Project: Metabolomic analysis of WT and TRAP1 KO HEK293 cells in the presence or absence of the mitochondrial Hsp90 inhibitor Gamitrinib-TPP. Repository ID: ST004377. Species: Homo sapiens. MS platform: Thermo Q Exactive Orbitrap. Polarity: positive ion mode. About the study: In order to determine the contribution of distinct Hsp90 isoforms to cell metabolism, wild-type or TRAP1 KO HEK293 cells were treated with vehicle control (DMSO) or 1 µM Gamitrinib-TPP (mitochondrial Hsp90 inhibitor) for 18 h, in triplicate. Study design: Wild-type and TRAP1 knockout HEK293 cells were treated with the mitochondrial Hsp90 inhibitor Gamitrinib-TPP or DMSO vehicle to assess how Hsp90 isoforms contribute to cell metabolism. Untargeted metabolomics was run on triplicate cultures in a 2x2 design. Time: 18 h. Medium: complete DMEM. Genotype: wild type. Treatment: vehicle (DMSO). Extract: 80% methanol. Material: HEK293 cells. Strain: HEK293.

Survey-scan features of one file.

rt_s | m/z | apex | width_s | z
484 | 343.061 | 6.2e4 | 10 | -
484 | 295.057 | 4.9e4 | 13 | -
484 | 270.058 | 4.4e4 | 17 | -
484 | 321.079 | 3.8e4 | 11 | -
484 | 398.099 | 3.4e4 | 13 | -
484 | 337.056 | 2.7e4 | 8 | -
484 | 267.059 | 2.2e4 | 5 | -
484 | 134.031 | 1.9e4 | 9 | -
485 | 311.034 | 6.8e4 | 15 | -
485 | 148.043 | 5.1e4 | 14 | -
485 | 365.055 | 4.9e4 | 11 | -
485 | 366.044 | 4.1e4 | 14 | -
485 | 251.981 | 2.8e4 | 15 | -
485 | 239.223 | 2.8e4 | 13 | -
485 | 270.009 | 2.2e4 | 15 | -
485 | 425.063 | 2.1e4 | 11 | -
485 | 248.026 | 2.1e4 | 14 | -
486 | 204.134 | 2.1e5 | 17 | 1
486 | 203.103 | 5.0e4 | 11 | -
486 | 244.079 | 2.6e4 | 35 | -
486 | 249.989 | 2.0e4 | 17 | -
486 | 201.123 | 1.9e4 | 36 | -
489 | 279.000 | 2.8e4 | 18 | -
490 | 236.038 | 2.5e5 | 22 | -
490 | 307.025 | 7.5e4 | 18 | 1
490 | 252.016 | 7.2e4 | 19 | -
490 | 150.977 | 5.0e4 | 17 | -
490 | 217.006 | 4.9e4 | 19 | -
490 | 188.054 | 4.5e4 | 30 | -
490 | 334.964 | 3.8e4 | 17 | -
490 | 174.995 | 2.4e4 | 19 | -
490 | 156.985 | 1.9e4 | 17 | -
491 | 389.028 | 2.6e4 | 15 | -
491 | 323.003 | 2.3e4 | 15 | -
492 | 166.072 | 6.7e4 | 18 | -
492 | 292.992 | 5.7e4 | 21 | -
492 | 195.011 | 4.5e4 | 21 | -
492 | 238.036 | 3.9e4 | 21 | -
492 | 218.936 | 1.9e4 | 15 | -
494 | 237.039 | 3.3e4 | 19 | -
494 | 316.954 | 2.0e4 | 14 | -
495 | 277.014 | 1.2e5 | 24 | 1
496 | 322.910 | 7.6e4 | 68 | -
496 | 158.118 | 4.5e4 | 32 | -
496 | 235.004 | 2.7e4 | 26 | -
496 | 86.024 | 2.6e4 | 59 | -
496 | 150.112 | 1.9e4 | 74 | -
498 | 359.017 | 4.1e4 | 22 | -
498 | 192.024 | 2.2e4 | 10 | -
498 | 216.993 | 2.1e4 | 24 | -
498 | 279.989 | 2.0e4 | 12 | -
498 | 353.000 | 1.9e4 | 13 | -
498 | 164.107 | 1.9e4 | 58 | -
499 | 317.007 | 1.9e4 | 14 | -
500 | 209.052 | 3.4e4 | 20 | -
500 | 224.980 | 2.8e4 | 14 | -
500 | 165.926 | 2.2e4 | 16 | -
502 | 148.097 | 1.5e5 | 25 | 1
502 | 262.982 | 1.1e5 | 16 | -
502 | 225.029 | 5.1e4 | 23 | -
502 | 147.959 | 4.2e4 | 16 | -
502 | 100.039 | 4.0e4 | 60 | -
502 | 265.956 | 2.7e4 | 13 | -
502 | 229.962 | 2.6e4 | 17 | -
502 | 213.931 | 2.4e4 | 17 | -
502 | 331.982 | 2.2e4 | 12 | -
502 | 234.918 | 2.2e4 | 17 | -
502 | 286.943 | 1.9e4 | 12 | -
502 | 407.888 | 1.8e4 | 20 | -
503 | 247.004 | 2.7e5 | 13 | 1
503 | 206.028 | 2.7e5 | 21 | -
503 | 144.927 | 1.5e5 | 67 | -
503 | 189.970 | 6.5e4 | 18 | -
503 | 160.133 | 4.1e4 | 14 | -
503 | 344.984 | 2.8e4 | 17 | -
503 | 304.008 | 2.5e4 | 13 | -
503 | 228.098 | 2.5e4 | 17 | -
503 | 218.034 | 2.5e4 | 53 | -
503 | 220.971 | 2.4e4 | 14 | -
504 | 224.128 | 9.6e4 | 19 | -
504 | 186.995 | 9.4e4 | 22 | -
504 | 329.007 | 7.9e4 | 12 | 1
504 | 208.025 | 4.1e4 | 14 | -
504 | 80.948 | 3.6e4 | 78 | -
504 | 180.978 | 2.9e4 | 55 | -
504 | 207.028 | 2.8e4 | 16 | -
504 | 286.996 | 2.7e4 | 13 | -
504 | 266.006 | 2.1e4 | 16 | -
504 | 302.974 | 1.9e4 | 17 | -
506 | 148.993 | 1.0e5 | 25 | -
506 | 210.957 | 2.7e4 | 27 | -
506 | 386.065 | 2.6e4 | 9 | -
506 | 165.058 | 1.9e4 | 17 | -
506 | 164.930 | 1.8e4 | 35 | -
507 | 123.941 | 4.8e4 | 23 | -
507 | 192.945 | 4.7e4 | 20 | -
507 | 103.131 | 2.4e4 | 60 | -
507 | 307.036 | 1.8e4 | 5 | -
508 | 304.062 | 7.9e4 | 12 | 1
508 | 247.028 | 4.4e4 | 9 | -
508 | 320.039 | 4.3e4 | 12 | -
508 | 266.060 | 2.9e4 | 8 | -
508 | 193.118 | 2.0e4 | 13 | -
508 | 282.080 | 1.9e4 | 9 | -
508 | 165.044 | 1.8e4 | 8 | -
509 | 107.967 | 1.9e5 | 26 | -
509 | 263.085 | 1.9e5 | 10 | 1
509 | 279.063 | 8.0e4 | 12 | 1
509 | 244.053 | 6.0e4 | 12 | -
509 | 257.081 | 5.5e4 | 13 | -
509 | 202.043 | 5.3e4 | 9 | -
509 | 361.119 | 4.4e4 | 9 | -
509 | 168.077 | 3.5e4 | 13 | -
509 | 339.138 | 2.6e4 | 6 | -
509 | 302.046 | 2.5e4 | 8 | -
509 | 301.111 | 2.1e4 | 6 | -
509 | 364.094 | 1.9e4 | 5 | -
511 | 241.103 | 2.0e5 | 14 | 1
511 | 204.123 | 1.6e5 | 5 | -
511 | 218.139 | 1.3e5 | 5 | -
511 | 217.118 | 5.8e4 | 12 | -
511 | 120.966 | 5.7e4 | 87 | -
511 | 178.024 | 3.5e4 | 10 | -
511 | 416.161 | 3.3e4 | 6 | -
511 | 314.139 | 3.2e4 | 10 | -
511 | 317.155 | 3.0e4 | 9 | -
511 | 262.091 | 2.9e4 | 9 | -
511 | 359.104 | 2.8e4 | 8 | -
511 | 320.143 | 2.8e4 | 6 | -
511 | 132.077 | 2.1e4 | 9 | -
511 | 318.023 | 2.0e4 | 6 | -
511 | 260.098 | 1.9e4 | 9 | -
511 | 216.123 | 1.9e4 | 12 | -
512 | 187.108 | 1.3e5 | 13 | -
512 | 245.012 | 7.4e4 | 8 | -
512 | 299.095 | 4.7e4 | 8 | -
512 | 394.180 | 4.6e4 | 9 | -
512 | 334.104 | 3.2e4 | 8 | -
512 | 353.099 | 3.0e4 | 8 | -
512 | 242.037 | 2.8e4 | 10 | -
512 | 244.078 | 2.8e4 | 9 | -
512 | 220.043 | 2.4e4 | 9 | -
512 | 153.066 | 2.1e4 | 50 | -
512 | 298.161 | 2.0e4 | 6 | -
513 | 118.090 | 1.4e5 | 16 | 1
513 | 198.087 | 8.9e4 | 15 | -
513 | 118.080 | 7.5e4 | 17 | -
513 | 261.070 | 6.5e4 | 21 | -
513 | 306.081 | 5.6e4 | 12 | -
513 | 200.027 | 4.7e4 | 10 | -
513 | 118.093 | 4.4e4 | 12 | -
513 | 372.198 | 4.3e4 | 9 | -
513 | 337.122 | 4.2e4 | 9 | -
513 | 392.164 | 4.2e4 | 8 | -
513 | 297.080 | 4.2e4 | 9 | -
513 | 96.081 | 4.0e4 | 17 | -
513 | 313.075 | 3.3e4 | 6 | -
513 | 408.159 | 2.9e4 | 6 | -
513 | 348.084 | 2.8e4 | 12 | -
513 | 374.214 | 2.7e4 | 5 | -
513 | 284.099 | 2.6e4 | 15 | -
513 | 373.083 | 2.6e4 | 8 | -
513 | 331.117 | 2.3e4 | 11 | -
513 | 390.148 | 2.0e4 | 5 | -
513 | 118.096 | 2.0e4 | 6 | -
514 | 116.064 | 1.4e5 | 10 | -
514 | 258.991 | 1.1e5 | 11 | -
514 | 186.087 | 1.0e5 | 15 | -
514 | 428.125 | 5.8e4 | 6 | -
514 | 312.123 | 5.7e4 | 11 | -
514 | 370.182 | 5.3e4 | 9 | -
514 | 277.047 | 4.4e4 | 26 | -
514 | 315.140 | 3.9e4 | 9 | -
514 | 246.108 | 3.5e4 | 14 | -
514 | 322.054 | 2.9e4 | 12 | -
514 | 296.145 | 2.9e4 | 9 | -
514 | 396.036 | 2.8e4 | 9 | -
514 | 442.087 | 2.7e4 | 14 | -
514 | 430.141 | 2.3e4 | 7 | -
514 | 329.101 | 2.0e4 | 12 | -
514 | 89.107 | 1.8e4 | 19 | -
516 | 311.059 | 1.6e5 | 17 | -
516 | 219.098 | 1.5e5 | 16 | -
516 | 406.143 | 1.1e5 | 11 | 1
516 | 400.139 | 4.1e4 | 12 | -
516 | 110.060 | 3.4e4 | 88 | -
516 | 175.119 | 3.4e4 | 21 | -
516 | 310.107 | 3.4e4 | 15 | -
516 | 263.061 | 2.9e4 | 16 | -
516 | 164.128 | 2.5e4 | 28 | -
516 | 258.082 | 2.2e4 | 14 | -
516 | 235.080 | 2.1e4 | 28 | -
517 | 241.079 | 1.9e5 | 15 | -
517 | 159.113 | 1.8e5 | 12 | -
517 | 426.109 | 6.4e4 | 14 | 1
517 | 410.015 | 4.8e4 | 19 | -
517 | 420.104 | 4.7e4 | 15 | -
517 | 329.119 | 4.7e4 | 11 | -
517 | 422.120 | 4.6e4 | 11 | -
517 | 332.106 | 4.2e4 | 12 | -
